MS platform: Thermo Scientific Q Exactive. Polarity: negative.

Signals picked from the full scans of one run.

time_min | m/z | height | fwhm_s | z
4.60 | 205.062 | 4.7e5 | 10 | 1
6.31 | 166.051 | 7.1e5 | 47 | -
6.31 | 169.070 | 6.4e5 | 46 | 1
6.31 | 138.056 | 5.3e5 | 44 | 1
6.33 | 150.056 | 2.9e6 | 44 | 1
6.35 | 204.043 | 1.7e6 | 47 | 1
6.38 | 168.067 | 7.4e6 | 46 | -
6.62 | 201.055 | 6.1e5 | 23 | 1
6.97 | 353.988 | 6.1e5 | 75 | -
6.97 | 836.010 | 5.1e5 | 24 | 1
7.00 | 87.973 | 6.3e6 | 56 | -
7.00 | 144.970 | 3.3e6 | 60 | -
7.00 | 301.983 | 2.5e6 | 53 | -
7.00 | 356.983 | 2.3e6 | 51 | -
7.00 | 123.949 | 2.1e6 | 46 | -
7.00 | 354.986 | 1.9e6 | 47 | -
7.00 | 328.485 | 1.9e6 | 59 | -
7.00 | 330.482 | 1.8e6 | 62 | -
7.00 | 462.990 | 1.7e6 | 46 | -
7.00 | 108.920 | 1.2e6 | 51 | -
7.00 | 106.923 | 1.1e6 | 63 | -
7.00 | 331.480 | 1.0e6 | 47 | -
7.00 | 460.993 | 9.3e5 | 64 | -
7.00 | 382.486 | 9.3e5 | 24 | -
7.00 | 199.970 | 9.2e5 | 66 | -
7.00 | 515.993 | 8.5e5 | 23 | 1
7.00 | 498.325 | 8.2e5 | 39 | 1
7.00 | 358.980 | 7.7e5 | 23 | -
7.00 | 91.967 | 7.5e5 | 51 | -
7.00 | 490.490 | 7.1e5 | 24 | -
7.00 | 694.668 | 6.1e5 | 46 | 1
7.00 | 838.007 | 6.0e5 | 46 | 1
7.00 | 695.999 | 5.9e5 | 24 | -
7.00 | 435.490 | 5.6e5 | 23 | -
7.00 | 381.488 | 5.6e5 | 46 | -
7.00 | 332.479 | 5.5e5 | 28 | -
7.00 | 695.333 | 4.9e5 | 50 | -
7.00 | 516.658 | 4.6e5 | 17 | 3
7.00 | 302.981 | 4.6e5 | 23 | -
7.02 | 140.976 | 1.0e7 | 62 | -
7.02 | 142.973 | 1.0e7 | 57 | -
7.02 | 195.976 | 8.8e6 | 66 | -
7.02 | 70.946 | 7.0e6 | 63 | -
7.02 | 193.979 | 6.7e6 | 79 | -
7.02 | 72.943 | 5.6e6 | 60 | -
7.02 | 89.970 | 4.4e6 | 47 | -
7.02 | 197.973 | 4.3e6 | 66 | -
7.02 | 329.483 | 2.3e6 | 62 | -
7.02 | 303.980 | 2.2e6 | 39 | -
7.02 | 248.979 | 2.1e6 | 51 | -
7.02 | 125.946 | 2.0e6 | 46 | -
7.02 | 355.985 | 1.9e6 | 47 | -
7.02 | 409.986 | 1.4e6 | 23 | 1
7.02 | 250.977 | 1.4e6 | 44 | -
7.02 | 464.986 | 1.3e6 | 23 | 1
7.02 | 246.982 | 1.2e6 | 54 | -
7.02 | 299.986 | 1.1e6 | 37 | -
7.02 | 357.982 | 1.1e6 | 67 | -
7.02 | 74.940 | 1.1e6 | 47 | -
7.02 | 327.486 | 9.8e5 | 62 | -
7.02 | 463.988 | 9.4e5 | 26 | -
7.02 | 407.989 | 9.3e5 | 39 | -
7.02 | 383.485 | 8.9e5 | 24 | -
7.02 | 461.991 | 7.9e5 | 33 | -
7.02 | 305.977 | 7.8e5 | 47 | -
7.02 | 127.943 | 7.5e5 | 43 | -
7.02 | 489.491 | 7.3e5 | 23 | -
7.02 | 498.991 | 7.0e5 | 47 | -
7.02 | 497.659 | 6.4e5 | 31 | 1
7.02 | 488.493 | 6.3e5 | 24 | -
7.02 | 408.988 | 6.3e5 | 47 | -
7.02 | 436.488 | 6.2e5 | 28 | -
7.02 | 384.483 | 5.7e5 | 64 | -
7.02 | 491.488 | 5.1e5 | 47 | -
7.02 | 437.487 | 5.1e5 | 34 | -
7.04 | 117.019 | 2.9e6 | 10 | 1
7.04 | 128.035 | 2.3e6 | 13 | 1
7.04 | 123.048 | 2.3e6 | 10 | -
7.04 | 159.086 | 2.2e6 | 11 | 1
7.04 | 145.070 | 1.2e6 | 10 | 1
7.04 | 158.082 | 1.1e6 | 13 | -
7.04 | 108.029 | 1.0e6 | 11 | -
7.04 | 131.035 | 7.1e5 | 10 | -
7.04 | 694.002 | 4.7e5 | 62 | -
7.07 | 77.015 | 1.5e6 | 13 | -
7.07 | 129.056 | 1.3e6 | 21 | 1
7.07 | 187.098 | 7.9e5 | 11 | -
7.07 | 116.035 | 5.1e5 | 13 | -
7.07 | 173.082 | 4.8e5 | 11 | -
7.09 | 101.024 | 2.4e6 | 9 | 1
7.09 | 75.008 | 1.6e6 | 23 | 1
7.09 | 92.034 | 1.5e6 | 19 | -
7.12 | 92.928 | 3.4e6 | 23 | -
7.12 | 94.925 | 2.5e6 | 21 | -
7.14 | 255.233 | 2.0e6 | 183 | -
7.14 | 73.029 | 1.0e6 | 62 | -
7.14 | 283.264 | 9.8e5 | 141 | -
7.14 | 115.040 | 6.6e5 | 179 | -
7.14 | 90.019 | 6.1e5 | 39 | -
7.16 | 87.045 | 5.2e5 | 84 | 1
7.16 | 330.919 | 4.9e5 | 9 | 1
7.19 | 134.895 | 1.9e6 | 19 | -
7.19 | 190.037 | 1.3e6 | 11 | 1
7.19 | 234.048 | 8.0e5 | 13 | -
7.19 | 155.911 | 7.8e5 | 6 | 1
7.19 | 115.076 | 7.3e5 | 170 | 1
7.19 | 96.970 | 6.3e5 | 30 | -
7.19 | 136.892 | 6.3e5 | 20 | -
7.19 | 166.051 | 5.0e5 | 14 | 1
7.19 | 164.035 | 4.6e5 | 9 | -
7.21 | 219.037 | 6.0e6 | 11 | -
7.21 | 221.034 | 2.0e6 | 11 | -
7.21 | 182.930 | 1.2e6 | 6 | 1
7.21 | 157.123 | 7.6e5 | 357 | 1
7.21 | 101.061 | 6.2e5 | 95 | -
7.21 | 105.038 | 5.2e5 | 132 | -
7.21 | 218.034 | 5.0e5 | 11 | -
7.23 | 208.934 | 8.9e5 | 16 | -
7.23 | 209.949 | 8.4e5 | 9 | 1
7.26 | 183.060 | 6.7e5 | 36 | -
7.31 | 118.041 | 7.6e5 | 39 | -
7.31 | 136.052 | 4.9e5 | 38 | -
7.33 | 143.108 | 8.1e5 | 275 | 1
7.35 | 279.039 | 1.1e6 | 9 | 1
7.35 | 243.062 | 4.9e5 | 9 | 1
7.40 | 94.981 | 3.1e6 | 91 | -
7.40 | 142.051 | 5.6e5 | 15 | -
7.45 | 134.047 | 4.9e5 | 122 | 1
7.67 | 89.024 | 2.6e6 | 68 | 1
7.72 | 157.037 | 6.7e5 | 9 | 1
7.77 | 103.040 | 7.7e6 | 12 | 1
8.28 | 281.099 | 2.9e6 | 10 | 1
8.28 | 254.080 | 9.2e5 | 9 | 1
8.30 | 218.103 | 4.7e7 | 11 | 1
8.30 | 437.214 | 1.9e6 | 7 | 1
8.30 | 146.082 | 8.5e5 | 11 | 1
8.30 | 171.114 | 7.9e5 | 9 | 1
8.30 | 300.107 | 6.1e5 | 11 | 1
8.35 | 144.103 | 4.6e5 | 14 | 1
8.64 | 116.050 | 1.2e6 | 6 | 1
8.66 | 164.139 | 2.1e6 | 20 | 1
8.68 | 203.082 | 1.9e7 | 14 | 1
8.68 | 121.029 | 2.8e6 | 358 | -
8.68 | 190.037 | 1.8e6 | 23 | 1
8.68 | 164.137 | 9.2e5 | 6 | -
8.68 | 116.035 | 4.9e5 | 10 | -
8.71 | 146.966 | 1.3e6 | 130 | -
8.73 | 164.072 | 1.9e8 | 15 | 1
8.73 | 147.045 | 8.1e6 | 15 | 1
8.73 | 246.075 | 2.6e6 | 18 | 1
8.73 | 340.034 | 1.2e6 | 17 | 1
8.73 | 351.133 | 7.9e5 | 13 | 1
8.73 | 165.069 | 7.4e5 | 15 | 1
8.73 | 445.091 | 6.6e5 | 13 | 1
8.75 | 123.902 | 6.6e5 | 23 | -
8.75 | 204.064 | 5.4e5 | 18 | 1
8.78 | 164.138 | 2.1e6 | 8 | 1
8.80 | 164.005 | 1.5e6 | 10 | 1
8.85 | 141.017 | 1.2e7 | 180 | 1
8.85 | 83.025 | 5.9e5 | 115 | -
9.08 | 130.040 | 4.2e6 | 18 | 1
9.11 | 212.090 | 3.9e6 | 18 | -
9.11 | 306.049 | 1.1e6 | 15 | 1
9.11 | 377.123 | 9.1e5 | 11 | 1
9.11 | 261.182 | 7.2e5 | 11 | 1
9.11 | 288.077 | 5.9e5 | 17 | 1
9.13 | 130.087 | 4.7e8 | 15 | 1
9.13 | 131.084 | 1.6e6 | 15 | 1
9.13 | 283.164 | 1.4e6 | 13 | 1
9.15 | 170.080 | 7.3e5 | 15 | -
9.18 | 226.075 | 7.0e5 | 15 | 1
9.25 | 75.008 | 8.1e5 | 28 | -
9.43 | 130.135 | 5.0e5 | 9 | -
9.60 | 128.035 | 2.8e6 | 23 | 1
9.60 | 169.098 | 7.8e5 | 10 | 1
9.62 | 130.087 | 4.5e8 | 15 | 1
9.62 | 212.090 | 3.6e6 | 18 | 1
9.62 | 119.017 | 2.0e6 | 21 | 1
9.62 | 131.084 | 1.7e6 | 15 | 1
9.62 | 283.164 | 1.5e6 | 13 | 1
9.62 | 306.049 | 9.1e5 | 15 | 1
9.62 | 170.080 | 6.8e5 | 14 | 1
9.62 | 377.123 | 6.0e5 | 11 | 1
9.62 | 288.077 | 5.5e5 | 20 | -
9.62 | 261.182 | 5.5e5 | 11 | 1
9.65 | 226.075 | 7.5e5 | 14 | 1
9.69 | 130.040 | 5.0e6 | 11 | 1
9.72 | 130.040 | 3.9e6 | 8 | 1
9.72 | 179.038 | 4.6e5 | 179 | 1
9.88 | 156.991 | 4.8e5 | 176 | 1
9.90 | 130.135 | 1.0e6 | 16 | -
9.93 | 75.008 | 8.5e5 | 18 | -
9.95 | 230.047 | 7.8e5 | 20 | 1
9.97 | 148.044 | 1.7e7 | 23 | 1
10.00 | 75.008 | 8.8e5 | 97 | -
10.00 | 142.020 | 5.5e5 | 13 | -
10.02 | 130.040 | 6.4e5 | 4 | -
10.05 | 217.003 | 4.2e6 | 116 | -
10.05 | 234.976 | 4.7e5 | 37 | 1
10.09 | 201.025 | 2.0e6 | 38 | 1
10.14 | 174.992 | 1.0e6 | 36 | 1
10.19 | 298.160 | 3.2e6 | 7 | 1
10.19 | 174.105 | 4.9e5 | 7 | 1
10.21 | 130.040 | 5.0e5 | 13 | -
10.24 | 196.062 | 4.0e6 | 9 | 1
10.24 | 199.969 | 2.7e6 | 10 | 1
10.24 | 99.006 | 1.0e6 | 96 | 1
10.24 | 149.047 | 4.7e5 | 17 | -
10.26 | 165.019 | 2.0e6 | 9 | 1
10.26 | 116.929 | 1.6e6 | 17 | -
10.26 | 316.117 | 8.1e5 | 7 | 1
10.26 | 194.906 | 7.2e5 | 21 | -
10.26 | 187.098 | 4.8e5 | 9 | 1
10.29 | 265.083 | 1.8e6 | 9 | 1
10.29 | 284.145 | 9.4e5 | 9 | 1
10.29 | 134.895 | 5.0e5 | 16 | -
10.48 | 400.112 | 9.2e5 | 13 | 1
10.48 | 124.007 | 5.1e5 | 9 | -
10.50 | 180.067 | 1.0e8 | 13 | 1
10.50 | 383.123 | 3.6e6 | 13 | 1
10.50 | 262.070 | 1.8e6 | 19 | 1
10.50 | 202.048 | 1.7e6 | 26 | 1
10.50 | 163.040 | 1.7e6 | 13 | 1
10.50 | 119.050 | 1.6e6 | 13 | 1
10.50 | 265.044 | 1.2e6 | 13 | 1
10.50 | 93.034 | 1.0e6 | 14 | 1
10.50 | 361.141 | 5.9e5 | 10 | 1
10.55 | 146.966 | 1.4e6 | 46 | -
10.55 | 180.143 | 1.1e6 | 16 | 1
10.59 | 405.104 | 5.1e5 | 19 | 1
10.76 | 357.109 | 1.9e6 | 16 | 1
10.79 | 83.025 | 5.4e5 | 56 | -
10.83 | 116.111 | 2.9e6 | 6 | 1
10.88 | 116.072 | 2.4e8 | 15 | 1
10.88 | 117.075 | 1.4e7 | 15 | 1
10.88 | 119.017 | 1.7e6 | 67 | -
10.88 | 198.075 | 1.5e6 | 15 | 1
10.88 | 156.064 | 6.4e5 | 15 | 1
10.88 | 255.133 | 4.8e5 | 10 | 1
10.97 | 116.111 | 2.6e6 | 11 | -
10.97 | 116.032 | 1.6e6 | 9 | 1
11.02 | 94.981 | 4.2e6 | 77 | -
11.02 | 83.025 | 5.7e5 | 38 | -
11.07 | 106.041 | 5.4e5 | 9 | -
11.33 | 194.906 | 5.4e5 | 17 | -
11.40 | 285.002 | 6.2e5 | 14 | 1
11.43 | 247.068 | 6.5e5 | 38 | -
11.49 | 248.072 | 8.2e6 | 38 | -
11.49 | 184.995 | 1.1e6 | 8 | -
11.54 | 221.053 | 3.0e7 | 24 | -
11.54 | 223.050 | 1.0e7 | 24 | -
11.54 | 220.049 | 2.4e6 | 21 | -
11.54 | 143.023 | 9.0e5 | 33 | 1
11.54 | 222.047 | 6.8e5 | 22 | -
11.54 | 73.029 | 5.8e5 | 97 | 1
11.56 | 185.156 | 1.9e6 | 8 | -
11.56 | 104.034 | 8.4e5 | 7 | -
11.56 | 245.219 | 7.7e5 | 21 | -
11.56 | 74.044 | 6.1e5 | 21 | -
11.59 | 184.995 | 1.7e6 | 10 | -
11.59 | 119.017 | 7.8e5 | 6 | -
11.59 | 92.062 | 7.2e5 | 19 | -
11.59 | 302.155 | 6.2e5 | 25 | -
11.61 | 122.045 | 9.9e5 | 13 | -
11.63 | 327.101 | 9.5e5 | 26 | 1
11.63 | 186.080 | 5.0e5 | 19 | -
11.66 | 370.156 | 5.1e6 | 18 | -
11.66 | 154.062 | 4.2e6 | 22 | -
11.66 | 565.229 | 2.8e6 | 29 | -
11.66 | 148.052 | 1.2e6 | 21 | -
11.66 | 366.150 | 1.1e6 | 25 | 1
11.66 | 267.079 | 7.0e5 | 29 | -
11.66 | 381.150 | 6.7e5 | 28 | -
11.66 | 73.029 | 6.5e5 | 85 | 1
11.66 | 103.022 | 5.9e5 | 21 | -
11.66 | 76.039 | 5.2e5 | 15 | -
11.66 | 229.066 | 4.6e5 | 17 | -
11.68 | 185.076 | 2.0e8 | 21 | 1
11.68 | 245.097 | 8.4e7 | 21 | 1
11.68 | 92.034 | 5.1e7 | 21 | -
11.68 | 74.024 | 3.5e7 | 21 | -
11.68 | 371.160 | 3.4e7 | 18 | 1
11.68 | 118.041 | 3.1e7 | 21 | -
11.68 | 167.066 | 2.3e7 | 21 | -
11.68 | 123.048 | 2.2e7 | 21 | -
11.68 | 105.038 | 1.7e7 | 22 | -
11.68 | 149.055 | 1.4e7 | 21 | -
11.68 | 244.094 | 6.5e6 | 21 | -
11.68 | 89.043 | 4.2e6 | 21 | -
11.68 | 100.031 | 2.3e6 | 21 | -
11.68 | 117.038 | 2.2e6 | 21 | -
11.68 | 75.000 | 2.2e6 | 22 | -
11.68 | 91.031 | 2.0e6 | 19 | -
11.68 | 166.062 | 1.9e6 | 21 | -
11.68 | 246.101 | 1.8e6 | 21 | -
11.68 | 73.020 | 1.4e6 | 22 | -
11.68 | 131.044 | 1.3e6 | 19 | -
11.68 | 122.045 | 1.2e6 | 11 | -
11.68 | 431.181 | 1.0e6 | 17 | -
11.68 | 104.034 | 1.0e6 | 13 | -
11.68 | 87.027 | 8.9e5 | 19 | -
11.70 | 184.073 | 1.6e7 | 21 | -
11.70 | 136.052 | 5.8e6 | 22 | -
11.70 | 90.019 | 3.8e6 | 22 | -
11.70 | 117.019 | 1.3e6 | 11 | 1
11.70 | 231.082 | 9.2e5 | 21 | -
11.70 | 179.056 | 7.1e5 | 19 | -
11.70 | 135.048 | 4.6e5 | 19 | -
11.73 | 379.146 | 3.4e7 | 28 | 1
11.73 | 378.149 | 7.4e6 | 29 | -
11.73 | 378.142 | 5.4e6 | 26 | -
11.73 | 185.156 | 2.2e6 | 13 | -
11.73 | 183.070 | 1.2e6 | 21 | -
11.75 | 377.146 | 1.1e6 | 28 | -
11.75 | 92.006 | 8.6e5 | 17 | -
11.82 | 184.996 | 1.0e6 | 6 | -
11.84 | 185.157 | 6.0e5 | 10 | -
11.84 | 131.091 | 5.0e5 | 146 | -
11.94 | 285.002 | 5.8e5 | 16 | 1
12.11 | 359.125 | 5.7e5 | 15 | 1
12.13 | 103.004 | 3.3e6 | 20 | 1
12.20 | 286.124 | 8.0e5 | 15 | 1
12.91 | 164.039 | 2.0e6 | 13 | 1
12.94 | 146.966 | 7.3e5 | 54 | -
12.96 | 146.046 | 1.8e6 | 9 | 1
12.96 | 259.091 | 1.3e6 | 11 | 1
12.96 | 304.135 | 1.2e6 | 13 | 1
12.96 | 203.029 | 6.1e5 | 14 | 1
12.99 | 118.051 | 3.9e7 | 16 | 1
12.99 | 119.054 | 1.8e6 | 16 | 1
12.99 | 74.024 | 1.6e6 | 11 | -
12.99 | 72.009 | 9.0e5 | 17 | -
12.99 | 200.054 | 8.0e5 | 16 | 1
13.01 | 440.132 | 2.1e6 | 8 | 1
13.01 | 219.563 | 2.0e6 | 8 | 2
13.03 | 244.113 | 6.9e5 | 7 | -
13.06 | 118.092 | 5.9e5 | 20 | -
13.08 | 194.906 | 6.5e6 | 6 | -
13.08 | 115.921 | 1.0e6 | 4 | -
13.08 | 195.906 | 1.0e6 | 4 | -
13.08 | 236.953 | 5.6e5 | 14 | -
13.08 | 272.883 | 5.5e5 | 6 | -
13.08 | 99.926 | 5.3e5 | 8 | -
13.08 | 538.099 | 4.8e5 | 4 | -
13.13 | 96.960 | 1.8e8 | 7 | 1
13.13 | 194.927 | 3.0e7 | 7 | 1
13.13 | 259.839 | 3.9e6 | 7 | -
13.13 | 216.909 | 2.3e6 | 10 | -
13.13 | 134.895 | 1.9e6 | 16 | -
13.13 | 217.003 | 1.5e6 | 71 | -
13.13 | 97.959 | 1.4e6 | 7 | -
13.13 | 118.942 | 9.8e5 | 11 | -
13.13 | 179.883 | 9.5e5 | 7 | -
13.13 | 136.892 | 6.8e5 | 16 | -
13.13 | 195.927 | 5.3e5 | 7 | -
13.17 | 174.937 | 1.9e6 | 8 | -
13.17 | 96.991 | 1.7e6 | 7 | -
13.17 | 196.885 | 1.6e6 | 8 | -
13.20 | 252.915 | 1.3e6 | 6 | -
13.20 | 96.991 | 1.1e6 | 6 | -
13.22 | 194.906 | 1.1e7 | 10 | -
13.22 | 115.921 | 1.8e6 | 9 | -
13.22 | 195.906 | 1.7e6 | 10 | 1
13.22 | 272.883 | 1.1e6 | 7 | -
13.22 | 236.953 | 8.2e5 | 13 | -
13.22 | 99.926 | 7.4e5 | 14 | -
13.22 | 192.911 | 5.5e5 | 10 | -
13.25 | 248.072 | 5.0e5 | 22 | -
13.27 | 74.024 | 6.3e6 | 13 | 1
13.27 | 145.062 | 1.5e6 | 11 | 1
13.39 | 201.025 | 1.1e6 | 75 | 1
13.39 | 174.992 | 6.2e5 | 113 | -
13.41 | 104.035 | 1.6e7 | 14 | -
13.41 | 146.966 | 5.5e5 | 26 | -
13.44 | 75.008 | 1.0e6 | 243 | -
13.44 | 231.060 | 7.4e5 | 14 | 1
13.53 | 89.024 | 1.5e6 | 341 | -
13.58 | 116.929 | 7.9e6 | 16 | -
13.58 | 117.929 | 8.8e5 | 16 | 1
13.82 | 239.017 | 6.9e6 | 22 | 1
13.82 | 179.056 | 5.4e6 | 9 | 1
13.82 | 239.077 | 3.5e6 | 9 | 1
13.82 | 260.999 | 1.1e6 | 23 | 1
13.82 | 242.052 | 4.9e5 | 9 | -
13.92 | 413.171 | 1.3e6 | 12 | 1
13.94 | 416.145 | 1.9e6 | 12 | -
13.97 | 353.149 | 2.3e6 | 10 | -
14.89 | 172.958 | 1.3e6 | 115 | -
14.89 | 154.947 | 7.4e5 | 122 | -
15.23 | 76.970 | 4.6e5 | 206 | -
15.47 | 105.989 | 1.1e6 | 105 | -
15.69 | 146.966 | 1.2e6 | 43 | -
15.90 | 134.895 | 2.1e6 | 2 | -
15.90 | 136.892 | 6.6e5 | 2 | -
15.93 | 235.954 | 6.7e5 | 62 | -
16.09 | 96.960 | 5.6e5 | 7 | -
16.30 | 78.959 | 4.6e6 | 64 | -
16.32 | 96.970 | 1.5e7 | 65 | -
16.35 | 254.913 | 5.1e5 | 38 | -
16.49 | 196.895 | 1.1e6 | 38 | -
